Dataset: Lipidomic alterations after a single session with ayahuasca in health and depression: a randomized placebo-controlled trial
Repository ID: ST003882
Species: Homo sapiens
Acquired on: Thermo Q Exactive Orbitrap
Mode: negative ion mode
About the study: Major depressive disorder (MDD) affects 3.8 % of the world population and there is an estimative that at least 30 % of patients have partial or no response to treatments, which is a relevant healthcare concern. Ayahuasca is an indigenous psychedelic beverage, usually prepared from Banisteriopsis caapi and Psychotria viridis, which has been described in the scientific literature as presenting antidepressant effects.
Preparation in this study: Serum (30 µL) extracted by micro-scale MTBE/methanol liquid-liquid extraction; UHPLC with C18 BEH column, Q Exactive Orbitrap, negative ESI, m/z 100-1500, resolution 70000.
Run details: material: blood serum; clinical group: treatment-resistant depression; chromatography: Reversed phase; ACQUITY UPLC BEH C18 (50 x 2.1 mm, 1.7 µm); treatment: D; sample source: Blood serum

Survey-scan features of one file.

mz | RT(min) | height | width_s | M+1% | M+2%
319.0336 | 8.24 | 1.5e5 | 35 | - | -
299.1498 | 8.24 | 1.4e5 | 24 | - | -
625.2865 | 8.24 | 1.4e5 | 8 | - | -
449.0989 | 8.24 | 1.1e5 | 5 | - | -
492.2465 | 8.25 | 3.1e5 | 53 | - | -
522.2386 | 8.25 | 2.7e5 | 30 | - | -
621.2078 | 8.25 | 1.8e5 | 11 | - | -
203.9907 | 8.25 | 1.4e5 | 10 | - | -
598.2193 | 8.25 | 1.4e5 | 10 | - | -
271.2280 | 8.25 | 1.4e5 | 9 | - | -
440.2503 | 8.25 | 1.3e5 | 15 | - | -
264.9462 | 8.25 | 1.3e5 | 14 | - | -
303.1448 | 8.25 | 1.1e5 | 5 | - | -
285.1343 | 8.25 | 1.0e5 | 6 | - | -
465.0360 | 8.26 | 3.4e5 | 15 | - | -
509.3577 | 8.26 | 2.4e5 | 9 | - | -
203.0294 | 8.26 | 1.5e5 | 26 | - | -
525.3090 | 8.26 | 1.5e5 | 18 | - | -
118.9695 | 8.26 | 1.5e5 | 40 | - | -
243.1601 | 8.26 | 1.5e5 | 24 | - | -
592.3210 | 8.26 | 1.4e5 | 4 | - | -
315.9275 | 8.26 | 1.2e5 | 5 | - | -
312.8989 | 8.26 | 1.0e5 | 4 | - | -
356.9646 | 8.26 | 9.9e4 | 8 | - | -
471.2626 | 8.26 | 9.6e4 | 31 | - | -
163.0400 | 8.26 | 9.2e4 | 12 | - | -
275.0267 | 8.26 | 9.2e4 | 6 | - | -
157.0058 | 8.26 | 8.5e4 | 8 | - | -
833.5189 | 8.27 | 3.1e5 | 6 | 60 | -
242.2207 | 8.27 | 3.0e5 | 40 | - | -
141.0112 | 8.27 | 2.9e5 | 18 | - | -
217.0135 | 8.27 | 2.4e5 | 8 | - | -
343.1760 | 8.27 | 1.7e5 | 10 | - | -
438.2779 | 8.27 | 1.6e5 | 14 | - | -
474.8533 | 8.27 | 1.5e5 | 13 | - | -
597.2551 | 8.27 | 1.2e5 | 22 | - | -
549.2589 | 8.27 | 1.1e5 | 5 | - | -
817.5783 | 8.28 | 1.4e5 | 7 | - | -
224.0233 | 8.28 | 1.1e5 | 27 | - | -
391.2891 | 8.28 | 8.8e4 | 8 | - | -
465.4303 | 8.30 | 4.3e5 | 21 | - | -
186.1135 | 8.30 | 1.6e5 | 5 | - | -
357.1919 | 8.30 | 1.6e5 | 16 | - | -
173.1182 | 8.30 | 1.6e5 | 31 | - | -
331.1397 | 8.30 | 1.6e5 | 37 | - | -
241.1446 | 8.30 | 1.5e5 | 28 | - | -
283.1915 | 8.30 | 1.3e5 | 5 | - | -
358.9457 | 8.30 | 1.1e5 | 15 | - | -
217.0135 | 8.31 | 2.8e5 | 8 | - | -
731.4772 | 8.31 | 1.5e5 | 9 | - | -
116.0799 | 8.31 | 1.3e5 | 10 | - | -
479.2866 | 8.31 | 1.3e5 | 4 | - | -
194.9885 | 8.31 | 8.3e4 | 7 | - | -
543.3204 | 8.32 | 1.7e5 | 14 | - | -
112.9823 | 8.32 | 1.2e5 | 6 | - | -
229.1079 | 8.32 | 9.7e4 | 39 | - | -
117.0722 | 8.32 | 8.5e4 | 4 | - | -
351.2206 | 8.33 | 1.8e5 | 38 | - | -
431.2273 | 8.33 | 1.3e5 | 7 | - | -
509.3341 | 8.33 | 1.1e5 | 4 | - | -
169.0171 | 8.33 | 1.1e5 | 12 | - | -
465.0457 | 8.34 | 3.3e5 | 10 | - | -
446.2605 | 8.34 | 1.8e5 | 23 | - | -
393.2672 | 8.34 | 1.6e5 | 11 | - | -
341.1962 | 8.34 | 1.6e5 | 8 | - | -
141.0623 | 8.34 | 1.5e5 | 15 | - | -
588.3071 | 8.34 | 1.5e5 | 23 | - | -
203.0291 | 8.34 | 1.1e5 | 9 | - | -
407.2649 | 8.36 | 2.8e5 | 44 | - | -
267.2330 | 8.36 | 2.2e5 | 30 | - | -
517.2792 | 8.36 | 2.2e5 | 15 | - | -
299.1865 | 8.36 | 2.1e5 | 12 | - | -
532.2865 | 8.36 | 2.0e5 | 34 | - | -
126.9871 | 8.36 | 1.9e5 | 4 | - | -
466.2652 | 8.36 | 1.8e5 | 21 | - | -
441.2947 | 8.36 | 1.7e5 | 7 | - | -
287.0445 | 8.36 | 1.6e5 | 12 | - | -
375.1663 | 8.36 | 1.6e5 | 12 | - | -
241.1809 | 8.36 | 1.3e5 | 31 | - | -
162.0196 | 8.36 | 1.2e5 | 14 | - | -
213.0153 | 8.36 | 1.1e5 | 4 | - | -
378.0588 | 8.36 | 1.1e5 | 6 | - | -
535.4721 | 8.37 | 1.5e5 | 15 | - | -
239.1288 | 8.37 | 1.5e5 | 35 | - | -
301.1656 | 8.37 | 1.4e5 | 25 | - | -
100.9336 | 8.37 | 1.4e5 | 29 | - | -
285.2072 | 8.37 | 1.3e5 | 15 | - | -
597.2177 | 8.38 | 2.4e5 | 19 | - | -
187.0975 | 8.38 | 1.8e5 | 10 | - | -
465.3711 | 8.38 | 1.8e5 | 7 | - | -
366.2703 | 8.38 | 1.3e5 | 6 | - | -
213.1133 | 8.38 | 1.2e5 | 8 | - | -
551.3429 | 8.39 | 2.0e5 | 12 | - | -
156.0049 | 8.39 | 1.8e5 | 8 | - | -
408.2867 | 8.39 | 1.6e5 | 23 | - | -
717.4620 | 8.39 | 1.6e5 | 12 | - | -
306.0263 | 8.39 | 1.2e5 | 7 | - | -
203.0295 | 8.41 | 1.8e5 | 15 | - | -
234.1580 | 8.41 | 1.8e5 | 17 | - | -
283.1918 | 8.41 | 1.1e5 | 6 | - | -
249.1498 | 8.41 | 1.0e5 | 7 | - | -
446.2454 | 8.42 | 2.7e5 | 5 | - | -
369.3013 | 8.42 | 1.9e5 | 53 | - | -
201.0768 | 8.42 | 1.7e5 | 19 | - | -
465.5802 | 8.43 | 3.6e5 | 22 | - | -
497.3161 | 8.43 | 3.4e5 | 23 | - | -
563.2347 | 8.43 | 2.6e5 | 6 | - | -
298.2468 | 8.43 | 1.2e5 | 7 | - | -
460.3305 | 8.44 | 2.6e5 | 25 | - | -
487.2093 | 8.44 | 2.1e5 | 29 | - | -
485.2133 | 8.44 | 2.0e5 | 23 | - | -
360.9770 | 8.44 | 1.9e5 | 17 | - | -
517.3013 | 8.44 | 1.3e5 | 4 | - | -
159.1025 | 8.44 | 1.3e5 | 12 | - | -
227.0926 | 8.44 | 1.2e5 | 4 | - | -
568.3626 | 8.46 | 2.4e5 | 6 | - | -
685.5991 | 8.46 | 1.4e5 | 10 | - | -
300.2626 | 8.46 | 1.3e5 | 7 | - | -
269.1396 | 8.46 | 1.0e5 | 5 | - | -
253.2173 | 8.47 | 2.3e5 | 68 | - | -
411.3482 | 8.47 | 1.9e5 | 18 | - | -
227.1652 | 8.47 | 1.9e5 | 31 | - | -
387.2032 | 8.47 | 1.7e5 | 13 | - | -
173.0454 | 8.47 | 1.3e5 | 23 | - | -
187.1341 | 8.47 | 1.2e5 | 6 | - | -
525.2502 | 8.48 | 2.2e5 | 7 | - | -
248.0798 | 8.48 | 1.6e5 | 5 | - | -
264.9461 | 8.48 | 1.2e5 | 4 | - | -
312.8995 | 8.48 | 1.2e5 | 4 | - | -
407.1865 | 8.48 | 1.1e5 | 9 | - | -
465.0380 | 8.49 | 4.1e5 | 4 | 38 | -
438.2781 | 8.49 | 1.8e5 | 5 | - | -
243.1604 | 8.49 | 1.7e5 | 9 | - | -
255.1239 | 8.49 | 1.5e5 | 5 | - | -
271.2278 | 8.49 | 1.2e5 | 9 | - | -
241.1809 | 8.49 | 1.2e5 | 5 | - | -
229.1078 | 8.49 | 9.6e4 | 7 | - | -
387.3292 | 8.50 | 1.3e5 | 7 | - | -
245.9967 | 8.50 | 1.3e5 | 9 | - | -
280.2363 | 8.50 | 1.3e5 | 9 | - | -
216.9178 | 8.50 | 1.2e5 | 41 | - | -
126.9050 | 8.52 | 2.2e5 | 23 | - | -
447.3345 | 8.52 | 1.4e5 | 6 | - | -
116.9285 | 8.52 | 1.1e5 | 9 | - | -
360.0167 | 8.52 | 1.0e5 | 3 | - | -
336.9643 | 8.53 | 1.9e5 | 44 | - | -
224.9930 | 8.53 | 1.4e5 | 9 | - | -
675.5413 | 8.53 | 1.4e5 | 9 | - | -
125.0432 | 8.53 | 1.3e5 | 11 | - | -
182.9886 | 8.53 | 1.3e5 | 6 | - | -
415.2328 | 8.53 | 1.2e5 | 12 | - | -
117.0557 | 8.53 | 1.1e5 | 5 | - | -
337.2360 | 8.54 | 3.5e5 | 41 | - | -
217.0135 | 8.54 | 3.0e5 | 18 | - | -
544.2305 | 8.54 | 2.8e5 | 12 | - | -
829.5454 | 8.54 | 2.6e5 | 6 | - | -
776.6153 | 8.54 | 2.6e5 | 10 | - | -
647.5109 | 8.54 | 2.3e5 | 18 | - | -
299.1499 | 8.54 | 1.8e5 | 20 | - | -
519.3488 | 8.54 | 1.8e5 | 7 | - | -
473.2820 | 8.54 | 1.6e5 | 7 | - | -
394.9812 | 8.54 | 1.5e5 | 13 | - | -
127.0400 | 8.54 | 1.4e5 | 6 | - | -
698.3272 | 8.54 | 1.4e5 | 5 | - | -
158.9889 | 8.54 | 9.8e4 | 7 | - | -
563.2770 | 8.55 | 3.0e5 | 25 | - | -
122.0329 | 8.55 | 1.7e5 | 12 | - | -
141.0120 | 8.56 | 3.2e5 | 18 | - | -
495.3178 | 8.56 | 2.2e5 | 11 | - | -
329.1605 | 8.56 | 1.8e5 | 46 | - | -
257.2398 | 8.56 | 1.8e5 | 16 | - | -
173.0818 | 8.56 | 1.8e5 | 32 | - | -
463.2930 | 8.56 | 1.8e5 | 22 | - | -
537.4875 | 8.56 | 1.8e5 | 11 | - | -
215.1289 | 8.56 | 1.7e5 | 60 | - | -
393.1710 | 8.56 | 1.1e5 | 10 | - | -
487.2895 | 8.58 | 3.2e5 | 15 | - | -
816.5759 | 8.58 | 2.5e5 | 53 | - | -
199.0976 | 8.58 | 2.2e5 | 23 | - | -
418.9135 | 8.58 | 1.8e5 | 9 | - | -
390.2956 | 8.58 | 1.5e5 | 20 | - | -
442.9793 | 8.58 | 1.4e5 | 9 | - | -
217.0896 | 8.58 | 1.4e5 | 10 | - | -
545.2836 | 8.59 | 4.1e5 | 10 | - | -
465.0482 | 8.59 | 3.8e5 | 12 | - | -
664.3218 | 8.59 | 2.0e5 | 12 | - | -
633.4937 | 8.59 | 1.6e5 | 4 | - | -
116.4531 | 8.59 | 1.5e5 | 80 | - | -
300.0810 | 8.59 | 1.5e5 | 52 | - | -
280.9743 | 8.59 | 1.4e5 | 13 | - | -
403.3244 | 8.59 | 1.1e5 | 7 | - | -
166.0509 | 8.60 | 3.8e5 | 75 | - | -
793.5681 | 8.60 | 1.9e5 | 33 | - | -
216.9176 | 8.60 | 1.6e5 | 17 | - | -
718.4649 | 8.60 | 1.5e5 | 4 | - | -
412.8959 | 8.61 | 2.4e5 | 9 | - | -
495.3452 | 8.61 | 2.4e5 | 9 | - | -
358.9457 | 8.61 | 2.1e5 | 19 | - | -
274.9621 | 8.61 | 1.9e5 | 21 | - | -
597.2182 | 8.61 | 1.9e5 | 3 | - | -
282.2521 | 8.61 | 1.7e5 | 42 | - | -
387.2032 | 8.61 | 1.6e5 | 6 | - | -
361.1868 | 8.61 | 1.4e5 | 8 | - | -
197.9630 | 8.61 | 1.3e5 | 6 | - | -
187.1338 | 8.61 | 1.2e5 | 6 | - | -
137.0275 | 8.62 | 3.8e5 | 20 | - | -
687.5722 | 8.62 | 2.5e5 | 48 | - | -
174.9925 | 8.62 | 1.8e5 | 33 | - | -
200.1738 | 8.62 | 1.6e5 | 20 | - | -
155.1078 | 8.62 | 1.5e5 | 5 | - | -
141.0244 | 8.62 | 1.4e5 | 9 | - | -
629.2992 | 8.62 | 1.1e5 | 8 | - | -
549.2954 | 8.64 | 2.2e5 | 11 | - | -
396.9835 | 8.64 | 2.0e5 | 19 | - | -
199.0455 | 8.64 | 1.9e5 | 23 | - | -
209.0043 | 8.64 | 1.9e5 | 30 | - | -
345.2285 | 8.64 | 1.7e5 | 4 | - | -
543.3217 | 8.64 | 1.5e5 | 5 | - | -
100.9336 | 8.64 | 1.5e5 | 18 | - | -
364.9856 | 8.64 | 1.4e5 | 6 | - | -
259.1187 | 8.64 | 1.2e5 | 4 | - | -
446.2608 | 8.65 | 2.3e5 | 20 | - | -
270.2522 | 8.65 | 2.2e5 | 25 | - | -
466.0462 | 8.65 | 1.8e5 | 11 | - | -
187.0976 | 8.65 | 1.8e5 | 7 | - | -
213.0153 | 8.65 | 1.8e5 | 7 | - | -
441.0181 | 8.65 | 1.8e5 | 7 | - | -
392.9048 | 8.65 | 1.5e5 | 20 | - | -
548.3142 | 8.66 | 2.8e5 | 40 | - | -
510.3541 | 8.66 | 2.2e5 | 12 | - | -
421.3091 | 8.66 | 2.0e5 | 4 | - | -
621.2623 | 8.66 | 1.8e5 | 15 | - | -
159.9758 | 8.66 | 1.8e5 | 10 | - | -
255.9489 | 8.66 | 1.4e5 | 15 | - | -
291.0079 | 8.66 | 1.1e5 | 10 | - | -
127.0765 | 8.66 | 7.9e4 | 3 | - | -
659.5498 | 8.67 | 4.1e5 | 31 | - | -
835.5355 | 8.67 | 3.1e5 | 6 | - | -
228.2049 | 8.67 | 2.5e5 | 71 | - | -
157.0505 | 8.67 | 1.9e5 | 20 | - | -
691.3392 | 8.67 | 1.8e5 | 9 | - | -
840.5769 | 8.67 | 1.7e5 | 7 | - | -
203.0295 | 8.67 | 1.6e5 | 6 | - | -
331.1767 | 8.67 | 1.5e5 | 7 | - | -
215.1653 | 8.67 | 1.2e5 | 7 | - | -
694.2477 | 8.68 | 2.1e5 | 8 | - | -
403.2332 | 8.68 | 1.3e5 | 12 | - | -
169.0169 | 8.68 | 1.1e5 | 8 | - | -
391.3054 | 8.70 | 3.5e5 | 30 | - | -
465.0321 | 8.70 | 3.2e5 | 12 | - | -
681.3017 | 8.70 | 2.3e5 | 17 | - | -
217.0878 | 8.70 | 1.6e5 | 56 | - | -
327.2535 | 8.70 | 1.6e5 | 8 | - | -
593.5151 | 8.70 | 1.6e5 | 6 | - | -
301.1655 | 8.70 | 1.5e5 | 12 | - | -
287.1864 | 8.70 | 1.4e5 | 8 | - | -
173.0457 | 8.70 | 1.2e5 | 6 | - | -
141.0112 | 8.71 | 3.3e5 | 40 | - | -
116.3283 | 8.71 | 2.6e5 | 60 | - | -
466.5776 | 8.71 | 2.1e5 | 20 | - | -
437.0254 | 8.71 | 1.9e5 | 37 | - | -
327.1805 | 8.71 | 1.9e5 | 48 | - | -
141.0614 | 8.71 | 1.8e5 | 67 | - | -
411.3483 | 8.71 | 1.7e5 | 7 | - | -
839.5734 | 8.71 | 1.6e5 | 5 | - | -
287.0444 | 8.71 | 1.6e5 | 9 | - | -
375.1661 | 8.71 | 1.4e5 | 18 | - | -
466.3373 | 8.72 | 4.0e5 | 10 | - | -
217.0132 | 8.72 | 3.4e5 | 22 | - | -
542.3004 | 8.72 | 3.4e5 | 39 | - | -
515.2812 | 8.72 | 3.3e5 | 36 | - | -
243.1238 | 8.72 | 2.4e5 | 12 | - | -
354.0140 | 8.72 | 2.3e5 | 14 | - | -
449.0990 | 8.72 | 1.9e5 | 12 | - | -
224.9930 | 8.72 | 1.6e5 | 27 | - | -
276.9431 | 8.72 | 1.6e5 | 14 | - | -
495.3179 | 8.72 | 1.5e5 | 4 | - | -
537.4871 | 8.72 | 1.4e5 | 6 | - | -
387.3295 | 8.72 | 1.4e5 | 7 | - | -
374.3012 | 8.73 | 3.7e5 | 3 | - | -
377.0035 | 8.73 | 2.1e5 | 38 | - | -
299.1499 | 8.73 | 2.1e5 | 17 | - | -
588.3070 | 8.73 | 2.0e5 | 16 | - | -
116.2039 | 8.73 | 1.8e5 | 60 | - | -
663.5286 | 8.73 | 1.8e5 | 34 | - | -
495.4422 | 8.73 | 1.8e5 | 6 | - | -
375.2029 | 8.73 | 1.5e5 | 7 | - | -
271.2281 | 8.73 | 1.3e5 | 8 | - | -
245.9971 | 8.73 | 1.3e5 | 7 | - | -
521.2769 | 8.75 | 4.0e5 | 48 | - | -
380.0329 | 8.75 | 3.9e5 | 7 | - | -
423.3841 | 8.75 | 3.1e5 | 40 | - | -
637.3054 | 8.75 | 2.2e5 | 23 | - | -
801.2629 | 8.75 | 2.0e5 | 7 | - | -
259.1188 | 8.75 | 1.9e5 | 7 | - | -
425.3644 | 8.75 | 1.8e5 | 10 | - | -
317.1968 | 8.75 | 1.8e5 | 5 | - | -
378.0592 | 8.75 | 1.7e5 | 23 | - | -
363.0425 | 8.75 | 1.6e5 | 4 | - | -
651.2476 | 8.75 | 1.4e5 | 8 | - | -
345.1918 | 8.75 | 1.0e5 | 7 | - | -
480.3252 | 8.76 | 4.3e5 | 77 | - | -
463.3283 | 8.76 | 2.5e5 | 19 | - | -
551.3429 | 8.76 | 2.0e5 | 19 | - | -
243.1602 | 8.76 | 1.6e5 | 13 | - | -
294.1794 | 8.76 | 1.5e5 | 9 | - | -
227.1654 | 8.76 | 1.5e5 | 18 | - | -
257.1761 | 8.76 | 1.1e5 | 7 | - | -
226.1452 | 8.76 | 1.1e5 | 9 | - | -
297.2799 | 8.77 | 2.7e5 | 49 | - | -
172.1424 | 8.77 | 2.3e5 | 31 | - | -
731.4772 | 8.77 | 2.1e5 | 17 | - | -
112.9824 | 8.77 | 1.7e5 | 7 | - | -
112.0016 | 8.77 | 1.6e5 | 21 | - | -
691.3392 | 8.77 | 1.5e5 | 10 | - | -
127.0400 | 8.77 | 1.5e5 | 10 | - | -
359.2079 | 8.77 | 1.4e5 | 9 | - | -
238.9895 | 8.78 | 2.5e5 | 13 | - | -
242.1762 | 8.78 | 2.4e5 | 17 | - | -
717.4624 | 8.78 | 2.4e5 | 43 | - | -
621.2079 | 8.78 | 2.3e5 | 41 | - | -
285.2073 | 8.78 | 1.6e5 | 9 | - | -
675.5422 | 8.78 | 1.4e5 | 6 | - | -
438.2776 | 8.78 | 1.3e5 | 7 | - | -
525.3095 | 8.79 | 3.0e5 | 36 | - | -
183.1026 | 8.79 | 2.6e5 | 41 | - | -
693.3014 | 8.79 | 2.2e5 | 38 | - | -
116.5792 | 8.79 | 1.7e5 | 66 | - | -
473.2825 | 8.79 | 1.6e5 | 11 | - | -
173.0818 | 8.79 | 1.5e5 | 48 | - | -
581.5162 | 8.79 | 1.4e5 | 9 | - | -
517.2659 | 8.81 | 4.2e5 | 5 | - | -
364.9855 | 8.81 | 1.9e5 | 17 | - | -
203.0294 | 8.81 | 1.9e5 | 11 | - | -
545.0148 | 8.81 | 1.7e5 | 4 | - | -
485.2139 | 8.81 | 1.6e5 | 5 | - | -
433.3168 | 8.81 | 1.6e5 | 18 | - | -
403.1969 | 8.81 | 1.5e5 | 17 | - | -
390.2964 | 8.81 | 1.5e5 | 10 | - | -
490.8720 | 8.81 | 1.4e5 | 7 | - | -
283.1916 | 8.82 | 1.8e5 | 7 | - | -
418.3254 | 8.82 | 1.4e5 | 12 | - | -
116.0800 | 8.82 | 1.2e5 | 14 | - | -
465.5828 | 8.83 | 3.9e5 | 6 | - | -
285.2708 | 8.83 | 2.2e5 | 16 | - | -
256.9460 | 8.83 | 1.7e5 | 10 | - | -
358.9454 | 8.83 | 1.5e5 | 9 | - | -
345.2284 | 8.83 | 1.4e5 | 7 | - | -
604.2527 | 8.84 | 3.2e5 | 34 | - | -
255.1239 | 8.84 | 1.7e5 | 10 | - | -
418.9135 | 8.84 | 1.5e5 | 11 | - | -
280.9743 | 8.84 | 1.3e5 | 11 | - | -
141.0920 | 8.84 | 1.0e5 | 7 | - | -
855.5922 | 8.85 | 3.0e5 | 14 | - | -
211.1339 | 8.85 | 2.7e5 | 15 | - | -
548.2969 | 8.85 | 1.8e5 | 13 | - | -
561.3256 | 8.85 | 1.5e5 | 6 | - | -
216.9919 | 8.87 | 4.0e5 | 44 | - | -
327.2540 | 8.87 | 1.8e5 | 10 | - | -
203.9826 | 8.87 | 1.5e5 | 18 | - | -
495.3179 | 8.87 | 1.4e5 | 10 | - | -
341.1962 | 8.87 | 1.3e5 | 14 | - | -
382.0122 | 8.88 | 3.3e5 | 16 | - | -
592.3212 | 8.88 | 1.8e5 | 9 | - | -
843.5941 | 8.88 | 1.4e5 | 8 | - | -
487.2092 | 8.88 | 1.4e5 | 6 | - | -
389.2178 | 8.88 | 1.2e5 | 5 | - | -
304.9641 | 8.89 | 2.7e5 | 37 | - | -
616.2719 | 8.89 | 2.4e5 | 12 | - | -
597.2176 | 8.89 | 2.0e5 | 22 | - | -
271.2283 | 8.89 | 1.7e5 | 8 | - | -
387.2032 | 8.89 | 1.4e5 | 9 | - | -
345.1556 | 8.89 | 1.4e5 | 10 | - | -
375.2030 | 8.90 | 1.8e5 | 9 | - | -
239.1289 | 8.90 | 1.8e5 | 13 | - | -
441.0185 | 8.90 | 1.8e5 | 8 | - | -
387.2749 | 8.90 | 1.7e5 | 7 | - | -
429.2118 | 8.90 | 1.3e5 | 6 | - | -
149.0606 | 8.90 | 9.9e4 | 6 | - | -
325.3113 | 8.91 | 3.7e5 | 20 | - | -
379.2523 | 8.91 | 2.3e5 | 11 | - | -
183.0330 | 8.91 | 1.7e5 | 35 | - | -
217.1080 | 8.91 | 1.6e5 | 28 | - | -
396.3478 | 8.91 | 1.5e5 | 4 | - | -
393.1707 | 8.91 | 1.2e5 | 4 | - | -
271.1189 | 8.93 | 1.8e5 | 75 | - | -
411.3482 | 8.93 | 1.8e5 | 15 | - | -
279.0391 | 8.93 | 1.6e5 | 27 | - | -
225.1134 | 8.93 | 1.6e5 | 8 | - | -
845.6104 | 8.93 | 1.5e5 | 12 | - | -
698.3289 | 8.93 | 1.4e5 | 7 | - | -
694.3014 | 8.93 | 1.2e5 | 9 | - | -
417.3408 | 8.94 | 3.5e5 | 62 | - | -
329.1605 | 8.94 | 2.1e5 | 12 | - | -
476.9854 | 8.94 | 2.1e5 | 29 | - | -
229.1444 | 8.94 | 1.5e5 | 4 | - | -
387.3295 | 8.94 | 1.5e5 | 4 | - | -
448.9968 | 8.94 | 1.2e5 | 9 | - | -
336.9521 | 8.94 | 1.2e5 | 9 | - | -
460.3304 | 8.95 | 1.8e5 | 10 | - | -
